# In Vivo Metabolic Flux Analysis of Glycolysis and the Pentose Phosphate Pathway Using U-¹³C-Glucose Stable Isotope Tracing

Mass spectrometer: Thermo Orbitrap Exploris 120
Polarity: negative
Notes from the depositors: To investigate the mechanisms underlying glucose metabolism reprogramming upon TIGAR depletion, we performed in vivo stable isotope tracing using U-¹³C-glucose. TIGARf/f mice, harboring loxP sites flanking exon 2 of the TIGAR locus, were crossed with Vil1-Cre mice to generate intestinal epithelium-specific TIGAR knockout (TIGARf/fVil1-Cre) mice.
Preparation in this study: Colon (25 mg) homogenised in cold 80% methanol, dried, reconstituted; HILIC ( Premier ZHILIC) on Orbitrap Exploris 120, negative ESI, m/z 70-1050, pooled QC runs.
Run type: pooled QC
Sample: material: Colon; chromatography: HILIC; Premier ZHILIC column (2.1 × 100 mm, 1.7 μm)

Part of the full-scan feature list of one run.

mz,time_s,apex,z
167.9319,72,3.2e4,-
202.1085,73,1.1e5,1
158.1187,73,6.0e4,1
176.9811,73,4.6e4,-
195.9058,73,3.8e4,-
288.8987,73,3.4e4,-
283.0286,73,5.3e4,-
161.9136,73,4.1e4,-
379.0040,73,3.8e4,-
278.9910,73,3.6e4,-
170.8333,73,3.2e4,-
291.0754,74,6.9e4,-
204.0000,74,6.6e4,-
219.9775,74,4.1e4,-
359.0148,74,3.6e4,1
347.0654,74,3.1e4,1
206.9745,74,2.7e4,-
255.0986,74,1.2e5,1
229.1557,74,5.6e4,-
261.1345,75,4.3e4,-
283.1916,75,3.4e4,-
164.0578,75,3.0e4,-
363.0209,76,5.2e4,-
388.0488,76,2.9e4,-
318.9936,76,2.7e4,-
301.0207,76,1.0e5,-
316.9952,76,6.3e4,-
347.0474,76,5.2e4,-
301.0085,76,3.1e4,-
196.0087,76,2.3e5,-
328.0397,76,1.8e5,1
341.0394,76,1.2e5,-
360.0003,76,1.0e5,-
357.0550,76,8.7e4,-
359.0026,76,8.5e4,-
328.0273,76,4.5e4,-
381.0058,76,3.4e4,-
303.0175,76,3.2e4,-
195.0163,77,2.9e5,-
203.0869,77,2.3e5,-
182.0459,77,2.3e5,1
322.9884,77,1.7e5,1
344.0135,77,1.5e5,-
158.9391,77,1.5e5,-
161.0217,77,1.3e5,-
160.0376,77,1.2e5,-
385.0738,77,9.3e4,-
201.0705,77,9.2e4,-
194.0491,77,8.1e4,-
193.0230,77,7.0e4,-
169.0175,77,6.0e4,-
164.0353,77,5.6e4,-
360.9982,77,5.0e4,-
227.0735,77,4.6e4,-
201.0537,77,4.5e4,-
298.9816,77,4.1e4,-
299.9800,77,4.0e4,-
345.0759,77,2.9e4,-
373.1250,77,2.8e4,-
168.0302,77,5.4e4,-
166.0545,77,3.5e4,-
213.0253,77,3.2e4,-
159.9392,77,2.6e4,-
181.9951,78,2.3e5,-
177.0339,78,2.2e5,1
212.0236,78,3.2e4,-
333.0942,78,2.8e4,-
324.9864,78,1.7e5,-
370.9745,78,1.4e5,-
192.0667,79,1.2e5,-
196.0168,79,6.5e4,-
353.2000,79,3.8e4,-
161.0217,79,9.7e4,-
157.0394,79,4.5e4,-
324.9764,79,3.5e4,-
166.0180,79,3.1e4,-
369.0378,80,2.0e5,1
219.9967,80,9.2e4,-
301.9992,80,3.6e4,-
164.9863,80,3.6e4,-
295.9949,80,3.4e4,-
326.9896,80,1.7e5,-
327.9870,80,1.5e5,-
192.9899,80,1.2e5,-
192.9773,80,9.4e4,-
235.9566,80,8.9e4,-
328.9844,80,6.8e4,-
235.9826,80,6.3e4,-
226.9278,80,5.7e4,-
227.9255,80,5.6e4,-
232.9620,80,5.2e4,-
278.9912,80,4.2e4,-
194.9868,80,4.2e4,-
194.9746,80,4.1e4,-
253.9466,80,3.7e4,-
277.0429,80,3.7e4,-
364.9453,80,3.7e4,-
228.9237,80,3.2e4,-
236.9547,80,3.1e4,-
232.9994,81,2.1e5,1
